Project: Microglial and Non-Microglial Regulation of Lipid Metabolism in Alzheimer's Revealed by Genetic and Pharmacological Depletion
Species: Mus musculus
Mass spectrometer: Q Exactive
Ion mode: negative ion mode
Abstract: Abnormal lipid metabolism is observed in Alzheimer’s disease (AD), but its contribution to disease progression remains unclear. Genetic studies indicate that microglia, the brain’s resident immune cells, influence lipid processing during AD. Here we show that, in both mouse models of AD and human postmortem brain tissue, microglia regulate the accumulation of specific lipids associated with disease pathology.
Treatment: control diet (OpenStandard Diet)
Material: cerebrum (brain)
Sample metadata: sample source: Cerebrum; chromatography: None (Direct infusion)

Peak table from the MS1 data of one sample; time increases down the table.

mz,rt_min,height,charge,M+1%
858.468,3.56,1.6e4,-,-
749.407,3.56,1.6e4,-,-
552.191,3.56,1.5e4,-,-
668.444,3.56,1.4e4,-,-
842.432,3.56,1.3e4,-,-
860.431,3.56,1.2e4,-,-
764.521,3.57,3.7e4,-,-
819.514,3.57,2.2e4,-,-
741.379,3.57,1.8e4,-,-
593.951,3.57,1.6e4,-,-
572.350,3.57,1.5e4,-,-
556.315,3.57,1.4e4,-,-
966.848,3.57,1.4e4,-,-
792.951,3.57,1.2e4,-,-
622.955,3.57,1.2e4,-,-
888.934,3.57,1.0e4,-,-
742.954,3.57,1.0e4,-,-
792.438,3.59,1.8e4,-,-
561.216,3.59,1.4e4,-,-
867.520,3.60,1.6e4,-,-
728.902,3.60,1.1e4,-,-
761.950,3.60,1.1e4,-,-
678.401,3.63,1.7e4,-,-
875.429,3.63,1.2e4,-,-
943.424,3.64,1.8e4,-,-
643.552,3.64,1.7e4,-,-
880.942,3.64,1.7e4,-,-
785.550,3.64,1.7e4,-,-
559.455,3.64,1.6e4,-,-
842.948,3.64,1.5e4,-,-
744.552,3.64,1.4e4,-,-
656.443,3.64,1.4e4,-,-
581.513,3.64,1.2e4,-,-
984.817,3.64,1.2e4,-,-
862.977,3.64,1.2e4,-,-
585.325,3.64,1.1e4,-,-
826.877,3.64,1.5e4,-,-
743.456,3.64,1.4e4,-,-
984.936,3.64,1.1e4,-,-
986.782,3.64,1.1e4,-,-
820.947,3.65,1.4e4,-,-
574.974,3.66,1.6e4,-,-
862.651,3.66,1.4e4,-,-
865.499,3.67,5.0e4,-,-
806.495,3.67,4.9e4,1,70
684.942,3.67,4.8e4,-,-
800.930,3.67,4.7e4,-,-
720.516,3.67,4.7e4,1,45
664.346,3.67,4.7e4,-,-
760.484,3.67,4.7e4,2,79
748.483,3.67,4.7e4,2,101
886.604,3.67,4.6e4,-,-
862.605,3.67,4.6e4,-,-
808.547,3.67,4.5e4,-,-
816.529,3.67,4.4e4,-,-
735.978,3.67,4.2e4,2,135
812.541,3.67,4.0e4,1,71
724.483,3.67,3.9e4,2,78
763.508,3.67,3.8e4,-,-
843.431,3.67,3.7e4,-,-
850.521,3.67,3.7e4,-,-
575.442,3.67,3.6e4,-,-
860.589,3.67,3.6e4,-,-
747.476,3.67,3.5e4,-,-
602.325,3.67,3.5e4,-,-
726.541,3.67,3.5e4,-,-
772.483,3.67,3.5e4,2,91
699.494,3.67,3.4e4,-,-
600.510,3.67,3.4e4,-,-
702.513,3.67,3.4e4,-,-
725.993,3.67,3.2e4,-,-
797.530,3.67,3.2e4,1,79
975.778,3.67,3.2e4,-,-
681.471,3.67,3.2e4,-,-
926.424,3.67,3.1e4,-,-
656.941,3.67,3.0e4,-,-
688.480,3.67,3.0e4,-,-
727.001,3.67,3.0e4,-,-
713.993,3.67,3.0e4,-,-
759.432,3.67,2.9e4,-,-
721.500,3.67,2.8e4,-,-
850.547,3.67,2.8e4,-,-
800.541,3.67,2.8e4,-,-
746.485,3.67,2.7e4,-,-
802.557,3.67,2.7e4,-,-
765.565,3.67,2.7e4,-,-
802.513,3.67,2.7e4,-,-
892.614,3.67,2.5e4,-,-
964.865,3.67,2.5e4,-,-
844.560,3.67,2.4e4,-,-
844.604,3.67,2.2e4,-,-
615.336,3.67,2.2e4,-,-
742.536,3.67,2.1e4,-,-
818.530,3.67,2.1e4,-,-
844.640,3.67,2.0e4,-,-
836.576,3.67,1.9e4,-,-
841.531,3.67,1.8e4,-,-
658.442,3.67,1.8e4,-,-
718.440,3.67,1.7e4,-,-
733.934,3.67,1.6e4,-,-
846.526,3.67,1.6e4,-,-
723.476,3.67,1.6e4,-,-
701.943,3.67,1.5e4,-,-
640.344,3.67,1.5e4,-,-
852.953,3.67,1.4e4,-,-
635.448,3.67,1.4e4,-,-
728.375,3.67,1.4e4,-,-
911.555,3.67,1.4e4,-,-
743.438,3.68,5.0e4,-,-
625.952,3.68,2.8e4,-,-
593.951,3.68,2.0e4,-,-
740.382,3.68,1.7e4,-,-
572.350,3.68,1.6e4,-,-
578.912,3.68,1.5e4,-,-
876.873,3.68,1.5e4,-,-
644.957,3.72,3.1e4,-,-
586.366,3.72,2.0e4,-,-
567.461,3.72,1.9e4,-,-
943.801,3.72,1.8e4,-,-
888.934,3.72,1.6e4,-,-
677.446,3.72,1.5e4,-,-
595.913,3.72,1.4e4,-,-
561.216,3.72,1.4e4,-,-
659.383,3.72,1.3e4,-,-
771.391,3.72,1.2e4,-,-
925.425,3.72,1.1e4,-,-
861.891,3.72,1.1e4,-,-
685.444,3.72,1.1e4,-,-
678.906,3.73,2.1e4,-,-
751.436,3.73,1.2e4,-,-
688.947,3.73,1.1e4,-,-
982.841,3.74,1.6e4,-,-
966.848,3.74,1.1e4,-,-
765.524,3.77,1.9e4,-,-
730.952,3.77,1.7e4,-,-
970.840,3.77,1.4e4,-,-
568.450,3.77,1.4e4,-,-
681.471,3.78,4.9e4,-,-
859.521,3.78,4.8e4,-,-
760.484,3.78,4.8e4,2,83
664.346,3.78,4.7e4,-,-
874.929,3.78,4.5e4,-,-
736.985,3.78,4.4e4,2,130
769.532,3.78,4.3e4,1,69
575.442,3.78,4.2e4,-,-
814.558,3.78,4.1e4,1,54
863.562,3.78,4.1e4,-,-
726.499,3.78,4.0e4,2,113
833.551,3.78,4.0e4,-,-
817.577,3.78,4.0e4,-,-
907.635,3.78,3.9e4,-,-
806.544,3.78,3.8e4,-,-
551.954,3.78,3.8e4,-,-
784.547,3.78,3.7e4,-,-
975.778,3.78,3.7e4,-,-
600.510,3.78,3.5e4,-,-
659.449,3.78,3.3e4,-,-
758.531,3.78,3.0e4,-,-
728.009,3.78,2.8e4,-,-
765.308,3.78,2.7e4,-,-
840.528,3.78,2.6e4,-,-
736.438,3.78,2.5e4,-,-
825.434,3.78,2.3e4,-,-
940.923,3.78,2.2e4,-,-
713.492,3.78,2.2e4,-,-
834.485,3.78,2.0e4,-,-
765.565,3.78,2.0e4,-,-
670.957,3.78,2.0e4,-,-
643.947,3.78,1.9e4,-,-
759.977,3.78,1.8e4,-,-
749.531,3.78,1.8e4,-,-
658.937,3.78,1.6e4,-,-
817.533,3.78,1.6e4,-,-
723.978,3.78,1.5e4,-,-
788.525,3.79,1.7e4,-,-
784.484,3.81,1.9e4,-,-
739.506,3.82,2.8e4,-,-
728.903,3.82,1.7e4,-,-
668.961,3.82,1.7e4,-,-
572.350,3.82,1.2e4,-,-
724.986,3.83,4.5e4,-,-
772.483,3.83,3.2e4,-,-
713.993,3.83,1.9e4,-,-
860.635,3.83,1.9e4,-,-
678.402,3.83,1.5e4,-,-
797.545,3.85,1.4e4,-,-
773.530,3.86,3.4e4,-,-
797.530,3.86,3.2e4,-,-
812.540,3.86,2.7e4,-,-
805.518,3.86,2.5e4,-,-
718.440,3.86,1.8e4,-,-
852.952,3.86,1.7e4,-,-
888.934,3.86,1.6e4,-,-
862.556,3.86,1.3e4,-,-
996.971,3.87,4.2e4,-,-
759.433,3.87,3.2e4,-,-
592.451,3.87,2.3e4,-,-
796.985,3.87,2.1e4,-,-
952.947,3.87,1.8e4,-,-
749.530,3.87,1.7e4,-,-
